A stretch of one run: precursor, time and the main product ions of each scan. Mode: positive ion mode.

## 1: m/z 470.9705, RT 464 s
data = [(111.8807, 0.03), (114.9028, 0.04), (116.0533, 0.35), (172.0458, 0.04), (172.1149, 1.00), (173.1196, 0.14), (174.1130, 0.04), (194.8480, 0.04), (204.0839, 0.05), (286.0302, 0.05)]

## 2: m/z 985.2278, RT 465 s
data = [(116.0521, 0.22), (172.1151, 0.53), (173.1153, 0.06), (286.0300, 0.09), (288.0259, 0.09), (471.1033, 1.00), (472.1058, 0.23), (473.1012, 0.46), (474.1057, 0.21), (475.1017, 0.06)]

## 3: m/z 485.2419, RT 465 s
data = [(264.0356, 0.41), (264.1779, 0.70), (385.3800, 0.63), (394.0037, 1.00), (443.2635, 0.52), (464.4922, 0.48), (482.2758, 0.59), (483.2977, 0.44), (483.3231, 0.56), (485.2437, 0.51)]

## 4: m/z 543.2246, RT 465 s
data = [(134.9425, 0.40), (160.9329, 0.44), (162.9363, 0.45), (180.9464, 0.62), (216.9881, 0.46), (329.1139, 0.66), (405.1629, 0.45), (540.3941, 1.00), (540.8588, 0.50), (541.4123, 0.60)]

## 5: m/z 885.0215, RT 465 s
data = [(116.0521, 0.12), (172.1153, 0.49), (173.1182, 0.10), (371.1646, 0.07), (471.1021, 0.32), (472.1049, 0.12), (473.0992, 1.00), (474.1053, 0.59), (475.0995, 0.35), (476.1041, 0.07)]

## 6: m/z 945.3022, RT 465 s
data = [(158.9649, 0.23), (172.1154, 0.30), (185.8911, 0.18), (226.9476, 0.26), (427.2461, 0.18), (431.1553, 0.22), (537.3922, 1.00), (537.4532, 0.24), (538.3989, 0.36), (539.3919, 0.30)]

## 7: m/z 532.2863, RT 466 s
data = [(104.9987, 0.37), (115.0232, 0.42), (143.0165, 1.00), (144.0167, 0.41), (186.0865, 0.39), (190.0962, 0.35), (219.1100, 0.37), (294.2850, 0.38), (529.3697, 0.58), (530.4130, 0.52)]

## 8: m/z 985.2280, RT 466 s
data = [(116.0535, 0.23), (172.1140, 0.61), (173.1188, 0.10), (286.0329, 0.06), (471.1023, 1.00), (472.1059, 0.22), (473.1022, 0.61), (474.1021, 0.17), (475.0969, 0.10), (537.3932, 0.10)]

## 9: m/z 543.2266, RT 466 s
data = [(116.9342, 0.33), (183.0313, 0.35), (184.8776, 0.33), (252.9685, 0.40), (302.8097, 0.37), (409.1508, 0.34), (539.3907, 0.35), (540.3902, 1.00), (540.4244, 0.71), (541.4075, 0.39)]

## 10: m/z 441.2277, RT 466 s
data = [(145.0144, 0.95), (172.1190, 0.44), (197.0965, 0.63), (235.1608, 0.93), (246.0610, 0.95), (311.2980, 1.00), (355.1622, 0.39), (437.4126, 0.32)]

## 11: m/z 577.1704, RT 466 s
data = [(112.9273, 0.38), (240.9541, 1.00), (242.9571, 0.51), (301.1392, 0.37), (325.2046, 0.31), (409.1483, 0.77), (573.4277, 0.47), (575.3428, 0.30), (575.3740, 0.39), (575.4167, 0.44)]

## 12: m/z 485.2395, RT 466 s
data = [(181.0977, 0.58), (226.0909, 0.55), (308.1072, 0.65), (353.1210, 0.55), (370.4004, 0.50), (399.2994, 1.00), (478.8031, 0.50), (482.4770, 0.55), (483.2730, 0.55), (483.3474, 0.56)]

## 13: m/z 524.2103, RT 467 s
data = [(113.0246, 0.56), (184.8912, 0.54), (185.0509, 0.63), (273.0007, 0.77), (296.9781, 0.53), (298.3378, 0.51), (516.4363, 0.67), (517.3413, 0.62), (522.3892, 0.58), (522.6016, 1.00)]

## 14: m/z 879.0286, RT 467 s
data = [(116.0514, 0.11), (172.1144, 0.57), (226.9509, 0.17), (268.0287, 0.13), (286.0333, 0.08), (365.1398, 0.19), (471.1033, 1.00), (472.1132, 0.19), (473.1012, 0.63), (474.1037, 0.14)]

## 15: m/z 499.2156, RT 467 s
data = [(121.1029, 0.67), (150.9897, 0.66), (199.0039, 0.79), (204.9920, 0.66), (267.0941, 0.64), (457.3312, 1.00), (461.3792, 0.72), (466.3172, 0.79), (496.8560, 0.72), (497.2333, 0.61)]

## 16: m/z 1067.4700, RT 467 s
data = [(216.9295, 0.12), (313.1714, 0.22), (371.0940, 0.13), (537.4012, 0.29), (551.4202, 0.24), (553.3684, 1.00), (553.4404, 0.12), (554.3684, 0.25), (555.3728, 0.15), (608.3195, 0.12)]

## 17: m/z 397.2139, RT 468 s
data = [(95.0882, 0.75), (159.1328, 0.54), (186.1110, 0.60), (238.0845, 0.89), (311.2875, 0.51), (357.8077, 1.00), (380.3176, 0.65), (385.1379, 0.53), (395.2176, 0.61), (395.4115, 0.47)]

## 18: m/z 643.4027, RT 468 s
data = [(121.0132, 0.80), (122.9916, 0.33), (137.0064, 1.00), (153.0031, 0.79), (255.2266, 0.38), (283.2604, 0.36), (537.3879, 0.66), (538.3846, 0.50), (539.3978, 0.42), (600.4615, 0.38)]

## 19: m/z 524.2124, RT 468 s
data = [(155.0692, 0.82), (161.0896, 0.73), (185.0428, 0.85), (195.0982, 0.87), (197.0713, 0.84), (303.1388, 0.94), (350.8322, 0.76), (487.4868, 1.00), (521.3334, 0.75), (522.2947, 0.89)]

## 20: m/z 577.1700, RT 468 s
data = [(147.8441, 0.52), (203.1752, 0.58), (240.9573, 1.00), (242.9622, 0.76), (257.8150, 0.69), (261.7284, 0.63), (409.1418, 0.77), (544.9797, 0.64), (557.6107, 0.56), (574.4310, 0.76)]

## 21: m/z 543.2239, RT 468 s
data = [(160.9229, 0.57), (164.9290, 0.76), (213.0483, 0.57), (215.9632, 0.53), (218.9981, 0.65), (251.9558, 0.53), (330.1186, 1.00), (540.3930, 1.00), (540.4199, 0.75), (541.3926, 0.61)]

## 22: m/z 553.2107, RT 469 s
data = [(162.9083, 0.49), (217.0848, 0.45), (272.2412, 0.38), (288.1647, 0.35), (296.3261, 0.31), (299.3493, 0.42), (376.1875, 0.37), (379.2122, 0.36), (471.3698, 0.36), (550.6317, 1.00)]

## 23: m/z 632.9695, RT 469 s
data = [(151.0508, 0.82), (220.9729, 0.77), (223.0754, 0.96), (285.0110, 1.00), (328.3021, 0.95), (532.1765, 0.79), (562.8583, 0.89), (607.5440, 0.82), (608.7514, 0.89), (631.4446, 0.86)]

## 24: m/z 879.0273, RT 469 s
data = [(116.0530, 0.36), (158.9612, 0.13), (172.1140, 0.44), (233.0353, 0.08), (471.1015, 1.00), (472.1046, 0.42), (473.1024, 0.70), (474.1013, 0.13), (475.0867, 0.25), (537.3845, 0.21)]

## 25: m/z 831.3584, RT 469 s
data = [(117.0935, 1.00), (182.8832, 0.87), (184.8961, 0.85), (250.9018, 0.89), (295.1083, 0.89), (409.1347, 0.92), (422.1101, 0.85), (537.3961, 0.94), (607.3545, 0.89), (761.7629, 0.87)]

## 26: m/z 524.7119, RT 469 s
data = [(175.1480, 0.74), (253.8707, 0.65), (270.3051, 0.67), (283.2933, 0.82), (304.8773, 0.67), (373.2902, 0.67), (405.2631, 0.79), (522.3024, 1.00), (522.6063, 0.70), (522.7695, 0.77)]

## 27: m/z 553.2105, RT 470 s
data = [(133.0830, 0.45), (284.2555, 0.44), (299.0670, 0.47), (371.1552, 0.43), (472.4486, 0.38), (538.2403, 0.37), (550.6326, 1.00), (551.3541, 0.56), (551.4709, 0.39), (551.6328, 0.55)]

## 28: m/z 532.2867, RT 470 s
data = [(104.9986, 0.21), (143.0169, 1.00), (161.0238, 0.23), (179.0945, 0.22), (196.2340, 0.24), (199.1470, 0.21), (278.1846, 0.22), (390.3029, 0.26), (419.2567, 0.21), (530.4048, 0.38)]

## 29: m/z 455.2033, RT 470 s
data = [(116.0470, 0.56), (145.9914, 0.84), (244.0607, 0.62), (358.3085, 0.47), (366.0541, 0.62), (376.8826, 0.64), (385.2472, 1.00), (387.2577, 0.44), (452.6782, 0.40), (453.1907, 0.64)]

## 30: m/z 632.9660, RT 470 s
data = [(105.0660, 0.66), (116.1049, 0.65), (158.9611, 1.00), (158.9754, 0.89), (227.9650, 0.63), (242.2638, 0.70), (437.2918, 0.63), (546.4115, 0.69), (631.4138, 0.96), (631.4489, 0.94)]

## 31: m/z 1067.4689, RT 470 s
data = [(286.7373, 0.17), (425.9543, 0.17), (537.3923, 0.19), (551.4035, 0.26), (552.3956, 0.17), (553.3660, 1.00), (554.3793, 0.33), (555.3647, 0.29), (556.4039, 0.18), (557.3145, 0.17)]

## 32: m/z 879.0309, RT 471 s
data = [(116.0564, 0.22), (172.1164, 0.68), (206.1219, 0.14), (226.9517, 0.45), (269.0394, 0.12), (471.1046, 1.00), (472.1052, 0.40), (473.1019, 0.43), (474.0989, 0.12), (475.0798, 0.16)]

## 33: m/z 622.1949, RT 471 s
data = [(168.9381, 0.36), (199.0347, 0.38), (242.9614, 0.38), (409.1387, 0.53), (411.1459, 0.54), (537.3882, 1.00), (540.4034, 0.38), (578.3318, 0.42), (579.3351, 0.61), (619.3972, 0.36)]

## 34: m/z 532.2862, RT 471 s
data = [(96.1255, 0.36), (105.0029, 0.44), (115.0212, 0.33), (143.0187, 1.00), (144.0193, 0.31), (145.0106, 0.40), (262.7955, 0.39), (312.9966, 0.42), (524.3046, 0.35), (530.3688, 0.50)]

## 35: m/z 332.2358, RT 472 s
data = [(119.0838, 0.36), (141.0042, 0.41), (146.9261, 0.49), (159.0852, 0.40), (176.1452, 0.26), (240.2686, 1.00), (268.0482, 0.35), (304.1378, 0.36), (314.1879, 0.40), (316.1595, 0.32)]

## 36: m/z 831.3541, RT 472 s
data = [(230.9983, 0.46), (252.8857, 0.59), (321.1725, 0.46), (391.2735, 0.45), (560.9010, 0.40), (607.3530, 1.00), (607.4171, 0.40), (719.4579, 0.41), (721.8489, 0.43), (812.4340, 0.56)]

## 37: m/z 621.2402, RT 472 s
data = [(240.9567, 1.00), (242.9558, 0.72), (409.1453, 0.61), (413.1504, 0.42), (537.4041, 0.38), (573.3805, 0.36), (577.3351, 0.84), (578.3388, 0.35), (579.3317, 0.46), (580.3301, 0.38)]

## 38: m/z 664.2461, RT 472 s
data = [(133.0879, 0.76), (138.0070, 0.34), (155.0247, 0.41), (158.9597, 0.38), (167.0932, 0.41), (311.2880, 1.00), (391.3105, 0.84), (536.6721, 0.47), (537.4008, 0.50), (661.3734, 0.37)]

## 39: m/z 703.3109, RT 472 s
data = [(198.9900, 0.81), (226.9498, 0.94), (233.0811, 0.64), (263.1247, 0.67), (287.1253, 0.79), (367.1406, 0.70), (537.3945, 1.00), (591.3913, 0.85), (665.4368, 0.75), (669.2432, 0.79)]

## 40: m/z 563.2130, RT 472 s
data = [(119.0920, 0.81), (174.7980, 0.92), (197.0854, 0.68), (281.2939, 0.68), (329.2551, 1.00), (351.1307, 0.76), (370.2206, 0.71), (532.3514, 0.95), (533.3254, 0.76), (561.3762, 0.90)]

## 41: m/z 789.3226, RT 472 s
data = [(139.0799, 0.31), (187.0725, 0.42), (235.0969, 0.28), (243.9428, 0.36), (279.0832, 1.00), (297.0970, 0.29), (309.9933, 0.31), (371.1633, 0.31), (537.4023, 0.36), (583.3361, 0.30)]

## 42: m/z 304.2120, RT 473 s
data = [(99.9025, 0.05), (130.1584, 0.39), (137.1200, 0.45), (172.1139, 0.34), (172.9426, 0.53), (180.9426, 0.28), (212.2370, 1.00), (213.2432, 0.60), (284.0042, 0.27), (288.2494, 0.46)]

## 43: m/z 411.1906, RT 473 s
data = [(225.0956, 0.10), (283.0826, 0.78), (351.4067, 0.75), (371.1556, 0.41), (389.1638, 1.00), (409.3404, 0.78)]

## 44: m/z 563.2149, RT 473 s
data = [(158.9572, 0.40), (311.3018, 0.29), (327.2646, 0.30), (357.1537, 0.33), (369.2027, 0.35), (385.1772, 0.33), (544.2695, 0.33), (559.4078, 0.30), (560.3820, 0.47), (561.4022, 1.00)]

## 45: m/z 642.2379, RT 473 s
data = [(121.0137, 0.49), (137.0104, 1.00), (153.0020, 0.56), (171.0164, 0.36), (226.9507, 0.37), (358.1845, 0.33), (391.3064, 0.58), (392.3120, 0.73), (537.3893, 0.56), (570.9570, 0.38)]

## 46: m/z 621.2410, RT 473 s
data = [(170.9324, 0.26), (240.9586, 1.00), (242.9590, 0.51), (409.1501, 0.26), (537.3911, 0.76), (538.3748, 0.23), (577.3277, 0.25), (578.3429, 0.24), (579.3430, 0.46), (619.3928, 0.24)]

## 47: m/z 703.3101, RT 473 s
data = [(158.9633, 1.00), (165.0979, 0.58), (184.8967, 0.55), (196.0892, 0.43), (226.9507, 0.68), (410.2509, 0.43), (418.6990, 0.61), (480.2694, 0.58), (586.4551, 0.43), (591.3844, 0.56)]

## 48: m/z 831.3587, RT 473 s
data = [(145.0648, 0.60), (224.9463, 0.60), (252.8714, 0.62), (307.1754, 0.56), (409.1431, 0.53), (465.2437, 0.53), (537.3865, 0.55), (588.5825, 0.60), (607.3516, 1.00), (719.4784, 0.69)]

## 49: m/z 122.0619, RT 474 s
data = [(106.0647, 0.34), (107.0723, 1.00)]

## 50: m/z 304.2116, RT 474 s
data = [(134.9378, 0.45), (165.0235, 0.57), (165.0593, 0.23), (212.2095, 0.44), (212.2366, 1.00), (213.2428, 0.43), (237.8940, 0.50), (273.1189, 0.31), (276.1500, 0.47), (289.1620, 0.32)]

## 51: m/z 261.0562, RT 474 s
data = [(107.9394, 0.07), (169.0334, 0.73), (199.1217, 0.55), (217.0847, 0.70), (221.1858, 0.39), (230.8861, 1.00), (245.1128, 0.40), (248.1257, 0.49), (248.1507, 0.37)]

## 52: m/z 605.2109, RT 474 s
data = [(180.9878, 0.16), (226.1027, 0.16), (234.1211, 0.18), (303.2079, 0.15), (336.9005, 0.15), (537.3943, 1.00), (538.3980, 0.31), (539.3937, 0.15), (579.6829, 0.16), (603.3998, 0.22)]

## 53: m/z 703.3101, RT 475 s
data = [(154.0102, 0.44), (158.9611, 0.56), (226.9543, 0.52), (253.1481, 0.48), (323.1511, 0.40), (479.2619, 0.61), (537.3915, 1.00), (545.3882, 0.41), (591.3799, 0.44), (621.4200, 0.44)]

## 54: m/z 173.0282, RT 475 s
data = [(141.0607, 0.40), (141.0772, 0.38), (144.0882, 0.39), (145.0774, 0.96), (148.1152, 0.80), (149.0662, 0.46), (156.0837, 0.62), (157.0906, 1.00), (159.0888, 0.91), (160.0987, 0.62)]

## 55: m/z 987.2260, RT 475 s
data = [(116.0516, 0.34), (172.1146, 0.87), (252.8758, 0.19), (270.0261, 0.19), (471.1063, 1.00), (472.0985, 0.43), (473.0980, 0.70), (474.0991, 0.32), (475.1002, 0.22), (538.3892, 0.20)]

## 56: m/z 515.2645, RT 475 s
data = [(104.9993, 0.33), (115.0215, 0.58), (143.0164, 1.00), (144.0357, 0.24), (145.0219, 0.20), (161.0255, 0.58), (204.9975, 0.20), (326.8071, 0.27), (347.1362, 0.21), (483.8153, 0.24)]

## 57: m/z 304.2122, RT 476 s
data = [(162.9616, 0.34), (212.2346, 1.00), (214.8560, 0.10), (226.7555, 0.13), (251.2107, 0.24), (261.1361, 0.26), (262.1502, 0.20), (266.9085, 0.28), (275.1587, 0.24), (278.1745, 0.13)]

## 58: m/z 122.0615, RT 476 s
data = [(106.0664, 1.00), (107.0680, 0.94), (107.0730, 0.64), (108.0759, 0.53)]

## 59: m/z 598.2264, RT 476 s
data = [(102.0684, 0.80), (117.0870, 0.65), (179.0146, 0.62), (203.1239, 0.58), (474.7439, 0.61), (537.3933, 0.89), (558.2778, 0.64), (566.3386, 0.68), (587.1050, 0.60), (596.4092, 1.00)]

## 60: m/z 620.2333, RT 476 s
data = [(168.9407, 0.32), (240.9581, 1.00), (242.9585, 0.44), (246.8232, 0.19), (537.3840, 0.35), (577.3292, 0.48), (578.3246, 0.30), (579.3298, 0.22), (580.3272, 0.23), (617.4186, 0.37)]

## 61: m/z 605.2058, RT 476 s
data = [(167.0546, 0.29), (212.9901, 0.34), (334.2026, 0.29), (453.5083, 0.29), (537.3932, 1.00), (537.5569, 0.29), (538.3971, 0.36), (539.3928, 0.44), (603.4113, 0.32), (603.4265, 0.33)]

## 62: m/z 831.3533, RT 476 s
data = [(132.9821, 0.47), (282.1788, 0.53), (295.1013, 0.45), (316.0918, 0.43), (327.9126, 0.46), (335.2404, 0.48), (537.3940, 1.00), (559.1716, 0.53), (607.3484, 0.53), (720.4724, 0.79)]

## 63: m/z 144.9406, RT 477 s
data = [(103.9581, 1.00), (104.9641, 0.44), (121.9685, 0.75), (122.1609, 0.13), (123.9647, 0.28), (131.9580, 0.48), (133.9710, 0.44), (134.9657, 0.42)]

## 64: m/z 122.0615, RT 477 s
data = [(104.0526, 0.29), (106.0655, 0.27), (107.0739, 1.00), (108.0760, 0.23)]

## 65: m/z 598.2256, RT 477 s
data = [(210.9851, 0.74), (212.9991, 0.70), (225.1105, 0.76), (329.2349, 0.70), (365.2259, 1.00), (493.0661, 0.84), (532.3558, 0.70), (595.4474, 0.77), (595.8586, 0.73), (596.5958, 0.73)]

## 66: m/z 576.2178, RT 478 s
data = [(142.9416, 0.54), (144.0741, 0.51), (186.9465, 0.50), (209.0843, 0.49), (222.9418, 0.55), (240.9626, 0.67), (242.9539, 1.00), (321.1974, 0.50), (542.2792, 0.50), (574.4124, 0.63)]

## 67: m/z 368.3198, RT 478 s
data = [(107.9643, 0.65), (133.1017, 0.49), (161.0997, 0.67), (184.8886, 0.65), (255.1282, 0.49), (285.3003, 0.43), (324.3224, 1.00), (332.7311, 0.41), (348.0606, 0.55), (353.1811, 0.52)]

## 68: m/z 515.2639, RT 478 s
data = [(104.9969, 0.36), (115.0196, 0.61), (127.1472, 0.36), (143.0158, 1.00), (144.0217, 0.62), (172.1099, 0.37), (173.1234, 0.46), (353.0804, 0.35), (493.0622, 0.51), (513.4182, 0.41)]

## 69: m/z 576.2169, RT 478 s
data = [(177.1187, 0.86), (196.9403, 0.54), (240.9622, 1.00), (280.9237, 0.58), (480.2770, 0.55), (536.2516, 0.54), (540.8533, 0.63), (562.5807, 0.77), (573.4233, 0.66), (573.8481, 0.54)]

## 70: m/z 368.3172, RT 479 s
data = [(116.1158, 0.41), (148.9621, 0.71), (157.0810, 0.61), (162.1272, 1.00), (218.1564, 0.53), (266.9970, 0.86), (310.1548, 0.78), (324.3264, 0.58), (327.7079, 0.37), (353.2076, 0.86)]

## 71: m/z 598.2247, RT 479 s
data = [(141.1579, 0.64), (178.9952, 0.91), (197.0140, 0.73), (283.2704, 0.59), (329.2430, 1.00), (339.3459, 0.64), (343.7118, 0.72), (383.1647, 0.66), (541.5246, 0.65), (554.3688, 0.65)]

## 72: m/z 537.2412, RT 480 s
data = [(103.0380, 0.66), (129.9859, 1.00), (271.2544, 0.58), (369.1982, 0.90), (370.2059, 0.57), (470.5261, 0.53), (475.8642, 0.65), (494.4019, 0.71), (512.3517, 0.54), (518.4288, 0.59)]

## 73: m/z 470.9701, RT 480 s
data = [(116.0523, 0.72), (125.0596, 0.13), (128.1444, 0.14), (172.1161, 1.00), (174.1224, 0.12), (185.0754, 0.13), (283.0860, 0.13), (286.0378, 0.18), (319.2174, 0.12), (469.3668, 0.13)]

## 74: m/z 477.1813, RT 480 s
data = [(107.0481, 0.42), (116.0514, 0.44), (118.0540, 0.42), (153.0543, 0.96), (171.0648, 0.54), (174.1112, 0.55), (205.1404, 0.53), (365.1984, 0.58), (389.1836, 0.49), (475.3224, 1.00)]

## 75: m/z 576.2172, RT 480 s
data = [(143.0226, 0.96), (144.0765, 0.98), (173.0709, 0.89), (177.1080, 0.92), (242.9554, 0.92), (268.2666, 0.89), (291.2477, 0.89), (371.1612, 1.00), (562.2831, 1.00), (562.4530, 0.96)]

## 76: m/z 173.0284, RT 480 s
data = [(115.0614, 0.53), (128.0441, 0.39), (130.0790, 0.53), (142.0555, 0.39), (143.1249, 0.48), (145.0816, 0.46), (156.0822, 0.43), (157.0888, 1.00), (158.0927, 0.52), (159.0903, 0.48)]

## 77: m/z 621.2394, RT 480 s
data = [(232.9930, 0.45), (259.0342, 0.37), (291.0813, 0.38), (427.2044, 0.38), (554.8798, 0.44), (555.3811, 0.38), (563.5770, 0.39), (579.3309, 0.40), (617.4604, 0.42), (619.4185, 1.00)]

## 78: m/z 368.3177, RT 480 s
data = [(135.1184, 0.88), (183.1149, 1.00), (184.8886, 0.90), (218.9806, 0.64), (247.1333, 0.72), (324.3369, 0.88), (356.0634, 0.56)]

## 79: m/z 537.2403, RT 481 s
data = [(149.0227, 0.67), (166.0146, 1.00), (174.1171, 0.67), (251.2015, 0.76), (253.8931, 0.73), (285.7341, 0.70), (289.7888, 0.71), (329.0998, 0.74), (352.1420, 0.67), (498.1837, 0.77)]

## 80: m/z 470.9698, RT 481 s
data = [(116.0508, 0.43), (117.0570, 0.13), (122.1345, 0.15), (128.1417, 0.28), (172.1152, 1.00), (173.1175, 0.23), (184.8907, 0.29), (199.1163, 0.13), (286.0381, 0.16), (469.3825, 0.16)]

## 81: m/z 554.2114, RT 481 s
data = [(133.0826, 0.45), (177.1132, 0.40), (214.9846, 0.40), (284.1954, 0.42), (339.3089, 0.46), (401.2678, 0.41), (480.5601, 0.42), (551.4210, 1.00), (551.6311, 0.86), (552.6483, 0.71)]

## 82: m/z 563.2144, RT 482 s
data = [(217.1055, 0.40), (236.1478, 0.34), (238.7577, 0.29), (281.3005, 0.31), (358.1393, 0.34), (371.1671, 0.30), (532.3602, 1.00), (532.8546, 0.46), (560.3826, 0.66), (561.3905, 0.78)]

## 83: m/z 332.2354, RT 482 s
data = [(100.9996, 0.30), (107.0666, 0.20), (119.0833, 0.32), (129.9882, 0.26), (158.1878, 0.23), (240.2716, 1.00), (271.1264, 0.26), (275.1525, 0.24), (330.2345, 0.25)]

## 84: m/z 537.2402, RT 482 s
data = [(133.0649, 0.77), (175.9576, 0.64), (216.1389, 0.70), (218.8774, 0.60), (242.9212, 0.65), (290.9996, 0.60), (367.9379, 0.64), (369.2026, 1.00), (533.8302, 0.64), (535.4988, 0.69)]

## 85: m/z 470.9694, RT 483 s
data = [(116.0532, 1.00), (117.0548, 0.19), (128.1431, 0.17), (172.1150, 0.94), (192.0303, 0.16), (208.0767, 0.21), (210.0812, 0.19), (265.9603, 0.16), (286.0269, 0.17), (469.3609, 0.19)]

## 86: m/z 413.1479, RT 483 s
data = [(104.1318, 0.29), (117.0548, 0.31), (133.9618, 0.37), (142.0056, 0.41), (187.9674, 0.46), (211.0805, 0.44), (297.2767, 0.37), (301.1349, 0.51), (302.1729, 0.29), (371.1624, 1.00)]

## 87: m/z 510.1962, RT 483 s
data = [(133.0902, 0.87), (144.0788, 1.00), (172.1161, 0.92), (285.2969, 0.74), (304.7698, 0.74), (358.8816, 0.96), (371.1785, 0.77), (443.2932, 0.74), (471.1002, 0.75), (507.3386, 0.92)]

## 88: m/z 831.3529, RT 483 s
data = [(116.0578, 0.60), (129.9856, 0.52), (220.1720, 0.52), (362.9274, 0.51), (366.8545, 0.60), (390.2757, 0.55), (435.2012, 0.62), (607.3433, 0.56), (607.4414, 0.78), (719.4777, 1.00)]

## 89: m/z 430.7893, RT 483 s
data = [(158.9396, 0.19), (158.9722, 0.19), (198.1290, 0.19), (223.0964, 0.20), (261.0528, 0.19), (311.2896, 1.00), (312.3103, 0.20), (409.1994, 0.19), (414.1906, 0.19), (429.2759, 0.19)]

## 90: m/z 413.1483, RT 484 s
data = [(171.0033, 0.59), (189.0166, 1.00), (189.8137, 0.51), (255.1090, 0.47), (265.1331, 0.49), (301.1378, 0.53), (303.1284, 0.47), (314.1771, 0.54), (381.0827, 0.60), (397.1865, 0.48)]

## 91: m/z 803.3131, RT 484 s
data = [(183.1417, 0.03), (189.0182, 0.07), (243.9334, 0.04), (301.1410, 0.17), (379.9645, 0.03), (412.9115, 0.05), (413.2634, 1.00), (414.2689, 0.44), (414.4416, 0.03), (415.2658, 0.08)]

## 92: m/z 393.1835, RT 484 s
data = [(117.0612, 0.06), (121.0313, 0.15), (122.0333, 0.07), (128.8605, 0.08), (149.0225, 1.00), (150.0261, 0.46), (151.0304, 0.07), (267.0453, 0.08), (349.7333, 0.07), (391.2559, 0.06)]

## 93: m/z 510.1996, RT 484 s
data = [(107.0686, 0.53), (116.0556, 1.00), (123.0931, 0.50), (144.0788, 0.50), (172.1201, 0.76), (227.9681, 0.46), (238.9114, 0.45), (407.7873, 0.48), (413.2640, 0.68), (507.3182, 0.62)]

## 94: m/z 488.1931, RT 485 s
data = [(133.0809, 0.80), (145.9578, 0.68), (158.9546, 0.72), (221.1061, 0.68), (263.1277, 0.78), (265.1656, 1.00), (361.2078, 0.78), (362.1843, 0.70), (485.3384, 0.80), (486.2923, 0.85)]

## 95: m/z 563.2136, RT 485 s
data = [(109.1046, 0.44), (128.9600, 0.46), (158.9662, 0.57), (173.0765, 0.74), (271.8806, 0.51), (277.8595, 0.52), (294.0017, 0.48), (532.3627, 0.43), (532.8379, 0.43), (561.3973, 1.00)]

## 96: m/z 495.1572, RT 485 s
data = [(107.0665, 0.70), (129.9789, 0.56), (144.9903, 0.83), (200.8696, 0.67), (226.9504, 0.86), (256.2227, 0.68), (323.9315, 0.70), (351.1004, 0.59), (493.3094, 1.00), (493.3971, 0.59)]

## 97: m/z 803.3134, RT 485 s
data = [(145.0502, 0.07), (226.9536, 0.08), (301.1378, 0.26), (302.1428, 0.08), (329.2388, 0.07), (399.9000, 0.09), (413.2664, 1.00), (414.2700, 0.46), (416.3073, 0.08), (800.5985, 0.07)]

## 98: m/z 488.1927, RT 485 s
data = [(129.9903, 0.81), (158.9595, 0.70), (174.1353, 0.85), (222.9773, 0.78), (240.0045, 0.74), (287.8369, 0.78), (377.4275, 1.00), (485.3990, 0.94), (486.3403, 0.93), (486.3752, 0.76)]

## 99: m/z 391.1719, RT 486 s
data = [(96.9330, 0.18), (121.0269, 0.26), (122.0994, 0.15), (143.0866, 0.13), (149.0233, 1.00), (150.0229, 0.13), (151.0284, 0.16), (184.8884, 0.21), (255.1565, 0.17), (389.2376, 0.14)]

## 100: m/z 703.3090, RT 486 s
data = [(158.9665, 0.87), (226.9503, 0.67), (429.8694, 0.38), (479.2724, 0.40), (591.3864, 1.00), (592.3839, 0.37), (620.4100, 0.37), (693.7228, 0.43), (699.1590, 0.43), (701.4683, 0.43)]

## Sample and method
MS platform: maXis
Study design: Spectral library of NIH Natural Product Library compounds, each acquired as a single pure compound at 10 µM in methanol by LC-MS/MS. There is no biological comparison; the runs serve as reference spectra.
Method: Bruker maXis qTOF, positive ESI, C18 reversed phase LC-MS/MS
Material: natural product library compound MLS001158712
Run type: standard
Title: NIH Natural Products Library
